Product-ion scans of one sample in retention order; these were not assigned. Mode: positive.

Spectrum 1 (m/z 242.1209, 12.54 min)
mz,intensity
54.0560,39
59.0655,145
67.9979,39
79.0637,71
92.0475,188
93.0534,285
93.0824,52
106.0638,999
132.0316,103
141.8978,36
150.0377,87
167.0344,85
218.8116,39
225.0579,135

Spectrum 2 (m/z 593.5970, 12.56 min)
mz,intensity
73.0869,76
133.0894,153
151.0393,268
181.7886,88
236.8339,69
250.9203,175
282.2855,126
283.0950,199
309.3193,189
310.3052,999
327.3347,300
415.0063,69
468.1794,70
517.7374,75

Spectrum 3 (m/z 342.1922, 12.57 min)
mz,intensity
40.9623,95
58.9030,94
106.0647,999
107.0139,344
119.8378,112
154.0967,123
156.1859,140
156.9628,170
189.9473,96
196.0835,364
300.1469,444
342.1889,461

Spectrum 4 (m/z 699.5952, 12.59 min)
mz,intensity
43.0545,135
57.0714,497
71.0863,270
73.0310,253
83.0840,261
85.1004,132
97.0981,541
104.9998,999
111.1142,291
123.9241,125
177.1023,121
429.3045,468
534.0720,161
699.6053,397

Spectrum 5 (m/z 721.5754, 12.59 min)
mz,intensity
58.9471,71
59.0692,140
120.9409,67
397.2752,712
397.3636,90
412.4760,151
465.9582,83
503.2677,121
534.1652,67
610.8566,76
642.7516,67
701.2143,74
710.2469,76
721.5825,999

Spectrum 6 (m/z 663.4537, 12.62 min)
mz,intensity
215.0893,181
226.9416,199
279.9551,171
312.8821,454
327.9585,180
346.1593,183
390.8872,208
439.2043,250
495.2661,404
536.9818,391
551.3356,380
607.3693,999
607.4321,321
625.4664,182

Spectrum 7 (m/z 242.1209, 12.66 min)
mz,intensity
68.9800,30
77.0377,187
78.0304,122
93.0563,162
93.0994,37
104.0464,70
104.0679,37
106.0653,999
106.1193,43
107.0699,40
124.0183,91
150.0379,70
186.0508,118
200.0834,59

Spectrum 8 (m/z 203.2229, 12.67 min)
mz,intensity
41.0394,157
47.9583,57
84.0808,999
84.1164,73
112.1174,75
117.9349,61
162.0183,62

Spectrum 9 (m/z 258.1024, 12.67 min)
mz,intensity
55.0530,210
66.0457,77
67.0415,156
92.0547,129
93.0554,509
106.0664,999
106.1007,146
106.1302,115
153.1509,141
168.0433,305
186.0568,413
188.9216,86
203.9153,76
239.8667,70

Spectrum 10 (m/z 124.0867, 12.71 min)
mz,intensity
42.0348,999
43.9222,73
62.9516,66
76.8879,65
83.0625,124
84.0592,446
84.0904,84
116.0208,71

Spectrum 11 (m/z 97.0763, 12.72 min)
mz,intensity
54.0100,174
56.0477,999
56.9614,395
65.0416,173
97.0778,965

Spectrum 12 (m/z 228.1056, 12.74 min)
mz,intensity
42.0343,411
42.0499,192
47.9692,124
61.8981,131
77.0407,494
79.0566,327
93.0557,436
106.0658,999
106.0890,479
106.1193,128
116.1443,139
120.8495,138
185.0532,460
228.1049,171

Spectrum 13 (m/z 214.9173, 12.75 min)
mz,intensity
40.9796,87
96.9282,468
96.9481,144
106.8598,109
107.0627,999
107.0812,371
127.0609,201
131.0995,127
136.0748,93
142.0488,99

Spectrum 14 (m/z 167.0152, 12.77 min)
mz,intensity
40.9703,999
40.9911,97
56.9684,60
84.9636,374
85.0528,57
92.0391,67
98.0530,56
121.1368,51
165.1558,51

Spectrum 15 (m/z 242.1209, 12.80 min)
mz,intensity
60.9720,196
79.0497,335
93.0560,233
100.9924,104
103.9700,92
106.0645,999
159.0562,93
233.1709,112

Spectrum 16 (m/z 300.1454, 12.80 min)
mz,intensity
45.0661,271
55.0229,90
93.0527,357
106.0670,999
114.9833,87
120.1274,87
134.0395,987
134.0910,173
159.0057,164
164.8840,100
197.9069,96
267.1678,106
300.1481,192

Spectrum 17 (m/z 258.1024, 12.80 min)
mz,intensity
55.0550,599
67.9168,107
69.0634,93
73.0624,381
92.0419,200
93.0564,205
106.0640,999
106.1120,186
123.0918,111
123.1187,107
175.8425,96
186.0761,111
223.8283,84
246.2568,124

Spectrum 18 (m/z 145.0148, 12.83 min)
mz,intensity
40.9689,231
40.9995,57
62.9289,999
62.9635,99
63.0332,38
68.0999,76
72.9884,36
84.9614,128
98.0528,38
103.9577,111
103.9812,89
125.0051,61

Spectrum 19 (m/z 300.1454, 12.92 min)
mz,intensity
45.0330,270
45.0720,72
93.0636,107
93.1142,71
106.0624,999
108.0819,69
139.0253,60
147.0098,101
165.0345,174
169.9492,59
206.8217,133
241.1232,62
281.9967,60
285.1270,81

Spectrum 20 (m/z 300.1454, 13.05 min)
mz,intensity
66.0457,186
69.0440,419
77.0373,86
78.0366,163
93.0579,902
93.0940,96
106.0622,999
106.0879,262
106.1257,100
137.0134,138
155.9999,87
168.9718,137
228.1193,79
300.1457,665

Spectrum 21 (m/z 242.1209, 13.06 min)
mz,intensity
67.0416,149
73.9885,57
78.9857,178
93.0560,290
106.0641,999
110.9407,58
120.9598,76
133.8604,197
136.0106,90
156.8543,57
157.9281,69
180.0884,82
208.0044,57
228.2239,82

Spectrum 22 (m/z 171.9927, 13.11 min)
mz,intensity
41.3015,186
50.4211,158
62.9331,999
74.4688,177
75.9283,178
84.4170,196
105.2758,359
119.4735,177

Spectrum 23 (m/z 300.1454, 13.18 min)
mz,intensity
77.0081,29
79.0538,32
79.0708,30
106.0631,999
106.0945,173
106.1317,33
124.0048,35
137.0032,112
150.9955,68
198.9020,45
217.0311,35
270.1271,67

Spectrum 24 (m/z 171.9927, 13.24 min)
mz,intensity
62.9290,999
104.8917,82
131.1545,74
156.0033,127
163.0807,74

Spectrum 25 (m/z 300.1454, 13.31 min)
mz,intensity
43.9218,90
79.0513,267
80.0545,96
81.0366,100
106.0707,999
106.1245,140
108.0748,193
131.0840,119
202.1063,92
213.9102,122
256.1483,162
286.2078,100

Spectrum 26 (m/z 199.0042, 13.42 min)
mz,intensity
55.9305,562
67.0542,999
151.0812,565
168.0994,749

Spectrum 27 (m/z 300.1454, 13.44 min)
mz,intensity
79.0525,645
82.9974,172
86.0929,150
93.0584,487
106.0688,252
106.1437,144
110.8682,100
150.0330,196
154.9894,108
179.0820,104
200.8429,130
206.0703,108
209.8720,123
300.1483,999

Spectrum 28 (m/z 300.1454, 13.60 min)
mz,intensity
80.0529,293
90.9611,329
93.0605,355
93.0893,70
93.1254,76
106.0640,999
106.1123,140
113.9632,78
135.1180,78
136.1064,131
200.9978,78
253.8550,78
300.1465,469

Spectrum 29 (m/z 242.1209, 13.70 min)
mz,intensity
79.0564,359
79.0936,52
93.0561,251
104.0143,260
106.0652,999
106.1106,69
108.0873,90
108.1219,78
116.0076,53
153.1566,78
155.1393,52
168.0526,120
187.0893,81
230.0669,57

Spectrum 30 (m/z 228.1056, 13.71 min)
mz,intensity
66.0446,164
66.0634,167
67.0312,379
86.9154,146
92.0537,595
106.0629,999
106.0939,210
176.0326,146
186.0255,150
188.0206,195
194.8797,163

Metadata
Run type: pooled QC
Method: Q-TOF LC-MS/MS positive mode
Title: Metabolomics Workbench ST000331 - GNPS - Effects of Zinc on GI tract metabolites (Part 2: Prostate)
Accession: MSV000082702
